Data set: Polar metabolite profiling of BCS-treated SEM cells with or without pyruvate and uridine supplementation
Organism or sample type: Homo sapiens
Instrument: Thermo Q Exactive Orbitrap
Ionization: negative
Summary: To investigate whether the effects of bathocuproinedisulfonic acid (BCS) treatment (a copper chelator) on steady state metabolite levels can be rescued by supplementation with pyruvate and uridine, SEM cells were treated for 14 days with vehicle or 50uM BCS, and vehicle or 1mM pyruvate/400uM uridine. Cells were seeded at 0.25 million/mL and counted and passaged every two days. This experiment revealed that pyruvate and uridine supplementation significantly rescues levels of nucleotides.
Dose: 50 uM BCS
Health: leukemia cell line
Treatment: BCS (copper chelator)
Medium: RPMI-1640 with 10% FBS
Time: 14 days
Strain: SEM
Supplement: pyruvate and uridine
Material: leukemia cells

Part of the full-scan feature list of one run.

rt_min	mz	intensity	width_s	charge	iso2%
5.27	395.020	9.7e6	41	1	-
5.27	139.989	2.1e7	105	-	-
5.27	199.983	7.1e6	101	-	-
5.27	106.996	3.0e6	6	-	-
5.30	214.995	1.6e6	12	-	-
5.32	395.036	3.9e6	6	-	-
5.32	229.987	1.9e8	107	-	-
5.32	273.976	4.3e7	105	-	-
5.32	308.981	3.4e7	102	-	-
5.32	257.992	1.2e7	88	-	-
5.32	262.988	2.7e6	57	-	-
5.32	307.004	2.4e6	15	-	-
5.32	200.013	1.7e6	56	-	-
5.35	261.980	1.9e7	103	-	-
5.35	257.868	3.1e6	7	-	-
5.35	173.007	1.7e6	9	-	-
5.37	258.010	6.0e6	19	-	-
5.37	214.987	3.1e6	82	-	-
5.40	87.885	2.1e7	7	-	-
5.40	201.021	2.3e6	28	-	-
5.40	174.002	2.2e6	16	-	-
5.40	234.970	1.9e6	15	-	-
5.42	394.965	2.5e9	100	-	-
5.42	307.989	4.7e7	102	-	-
5.42	260.980	2.5e7	80	-	-
5.42	87.996	6.5e6	7	-	-
5.42	309.985	5.1e6	73	-	-
5.42	98.743	5.1e6	98	-	-
5.42	88.106	2.5e6	19	-	-
5.42	152.984	2.2e6	13	-	-
5.44	397.964	3.0e7	100	-	-
5.44	394.743	1.8e6	10	-	-
5.44	232.993	2.5e6	20	-	-
5.47	794.939	1.2e7	60	-	-
5.47	277.975	5.8e6	23	-	-
5.49	394.913	1.2e7	28	-	-
5.49	257.954	7.7e6	80	-	-
5.49	257.938	1.4e6	15	-	-
5.49	110.991	2.9e7	16	-	-
5.49	106.996	3.2e6	16	-	-
5.49	205.974	2.1e6	9	-	-
5.49	184.023	1.9e6	15	-	-
5.49	241.974	1.4e6	7	-	-
5.51	395.185	2.6e6	7	-	-
5.52	88.107	3.0e6	15	-	-
5.52	235.977	2.0e6	12	-	-
5.52	228.997	1.7e6	13	-	-
5.52	305.978	1.3e6	6	-	-
5.54	790.942	4.5e8	75	1	23
5.54	395.968	4.1e8	100	-	-
5.54	306.985	3.8e8	104	-	-
5.54	138.020	2.8e7	51	-	-
5.54	155.000	1.4e7	101	-	-
5.54	87.996	6.8e6	15	-	-
5.54	795.941	3.5e6	23	-	-
5.54	232.986	3.0e6	19	-	-
5.54	124.987	2.7e6	92	-	-
5.54	153.989	2.6e6	28	-	-
5.54	154.996	1.8e6	19	-	-
5.56	394.944	2.5e7	79	1	-
5.56	394.924	1.4e7	32	1	-
5.57	396.961	2.0e8	100	-	-
5.57	394.992	1.4e7	107	-	-
5.57	88.108	1.8e6	12	-	-
5.57	189.979	1.6e6	9	-	-
5.57	228.008	1.5e6	9	-	-
5.59	258.010	6.3e6	18	-	-
5.59	307.022	1.8e6	94	-	-
5.59	260.992	2.7e7	100	-	-
5.59	394.938	1.9e7	101	-	-
5.59	276.988	1.7e7	80	-	-
5.59	230.981	5.9e6	12	-	-
5.59	398.967	5.3e6	82	-	-
5.59	277.995	4.5e6	63	-	-
5.59	152.984	2.1e6	9	-	-
5.61	395.020	1.0e7	12	-	-
5.62	169.992	1.4e8	108	-	-
5.62	155.993	9.3e6	95	-	-
5.62	394.931	7.1e6	95	-	-
5.62	123.999	3.9e6	107	-	-
5.62	112.987	1.8e6	16	-	-
5.63	258.985	2.9e8	107	-	-
5.63	394.748	2.7e6	9	-	-
5.63	261.204	2.2e6	105	-	-
5.63	306.949	2.0e6	100	-	-
5.64	153.997	1.8e8	102	-	-
5.64	122.991	3.4e7	16	-	-
5.64	110.991	2.4e7	6	-	-
5.64	231.982	1.7e7	102	-	-
5.64	257.996	1.4e7	108	-	-
5.64	151.981	7.1e6	104	-	-
5.64	87.883	6.2e6	23	-	-
5.64	308.990	5.6e6	79	-	-
5.64	395.171	5.4e6	20	-	-
5.64	258.092	5.4e6	22	-	-
5.64	261.995	4.5e6	61	-	-
5.64	261.974	4.0e6	7	-	-
5.64	228.978	3.6e6	45	-	-
5.64	162.002	3.3e6	88	-	-
5.64	154.963	3.0e6	15	-	-
5.64	306.967	2.9e6	9	-	-
5.64	138.991	2.2e6	9	-	-
5.64	260.969	2.0e6	7	-	-
5.64	278.983	1.8e6	20	-	-
5.64	174.002	1.8e6	9	-	-
5.64	212.018	1.7e6	6	-	-
5.64	229.998	1.7e6	6	-	-
5.64	154.993	1.3e6	7	-	-
5.66	394.883	1.8e6	8	-	-
5.66	172.023	7.0e6	102	-	-
5.66	395.000	5.7e6	88	-	-
5.66	258.000	5.6e6	6	-	-
5.66	257.875	3.9e6	4	-	-
5.66	394.764	3.7e6	4	-	-
5.66	307.004	2.3e6	9	-	-
5.66	205.974	1.8e6	6	-	-
5.66	259.970	1.7e6	7	-	-
5.66	206.990	1.7e6	6	-	-
5.68	396.022	1.4e6	7	-	-
5.69	171.988	7.4e6	108	-	-
5.69	258.087	3.2e6	6	-	-
5.69	395.181	2.9e6	7	-	-
5.69	202.987	2.0e6	6	-	-
5.69	138.968	1.8e6	9	-	-
5.69	123.986	1.7e6	22	-	-
5.69	352.981	1.6e6	18	-	-
5.69	173.007	1.4e6	9	-	-
5.71	151.994	1.7e6	7	-	-
5.71	189.992	1.7e6	20	-	-
5.71	228.997	1.6e6	9	-	-
5.74	228.013	2.5e7	12	1	4
5.74	198.014	4.7e6	18	-	-
5.74	257.869	2.3e6	4	-	-
5.76	269.039	3.8e6	19	1	-
5.76	89.024	2.4e7	10	-	-
5.76	272.002	7.5e6	13	1	-
5.76	183.000	1.6e6	15	-	-
5.79	138.002	6.1e6	9	-	-
5.79	380.986	2.3e6	24	1	-
5.81	181.992	1.1e7	19	1	4
5.81	80.965	2.7e6	16	-	-
5.84	167.005	4.2e6	24	-	-
5.85	367.007	2.4e6	61	1	-
5.86	94.981	2.3e6	27	-	-
5.86	91.022	2.0e6	21	-	-
5.86	219.175	1.6e6	55	1	-
5.88	283.264	1.5e6	74	1	-
5.91	758.971	7.7e6	41	1	-
5.91	99.009	1.5e6	9	-	-
5.93	289.037	1.4e6	3	-	-
5.96	255.233	2.4e6	141	1	-
6.01	257.981	2.1e8	3	1	11
6.01	229.987	2.0e7	3	1	9
6.01	350.976	7.1e6	3	-	-
6.01	275.979	3.6e6	3	-	-
6.01	273.976	3.4e6	3	1	-
6.01	303.974	3.0e6	3	1	-
6.01	426.937	1.9e6	3	1	11
6.01	139.989	1.6e6	6	-	-
6.01	261.980	1.6e6	3	-	-
6.03	112.988	2.6e6	10	-	-
6.06	130.087	3.3e6	19	1	-
6.08	347.026	1.7e6	18	1	-
6.08	129.019	1.6e7	31	1	1
6.08	89.024	1.2e7	7	-	-
6.08	99.009	3.8e6	13	-	-
6.08	111.009	3.4e6	22	-	-
6.08	190.036	3.0e6	25	1	-
6.08	137.105	2.8e6	18	-	-
6.08	85.029	2.1e6	25	1	-
6.11	142.999	4.5e6	12	1	-
6.11	391.033	4.3e6	27	1	4
6.13	537.009	1.9e6	33	-	-
6.13	102.020	1.3e6	22	-	-
6.16	233.030	4.7e6	31	1	-
6.16	145.014	1.5e6	16	-	-
6.18	259.984	5.9e6	5	-	-
6.18	258.985	5.7e6	5	-	-
6.18	138.986	4.6e6	7	-	-
6.18	142.999	3.6e6	6	1	-
6.18	426.937	2.4e6	3	1	12
6.18	409.043	1.6e6	14	-	-
6.22	555.021	3.6e6	40	1	7
6.25	89.024	1.2e7	19	-	-
6.30	275.013	3.3e7	65	-	-
6.33	111.009	1.8e6	38	-	-
6.33	277.009	1.5e6	64	-	-
6.35	276.017	4.1e6	64	-	-
6.43	726.996	6.9e6	43	1	-
6.43	245.015	3.7e6	65	-	-
6.45	362.993	3.6e7	64	1	-
6.60	89.024	7.4e6	6	-	-
6.70	335.017	1.5e7	104	1	9
6.70	364.990	5.5e6	66	1	-
6.70	351.012	4.2e6	78	1	-
6.70	790.943	1.6e6	6	1	22
7.03	257.981	2.4e6	3	1	16
7.03	173.009	7.2e6	30	-	-
7.06	142.999	1.8e6	24	-	-
7.13	146.046	2.5e6	6	1	-
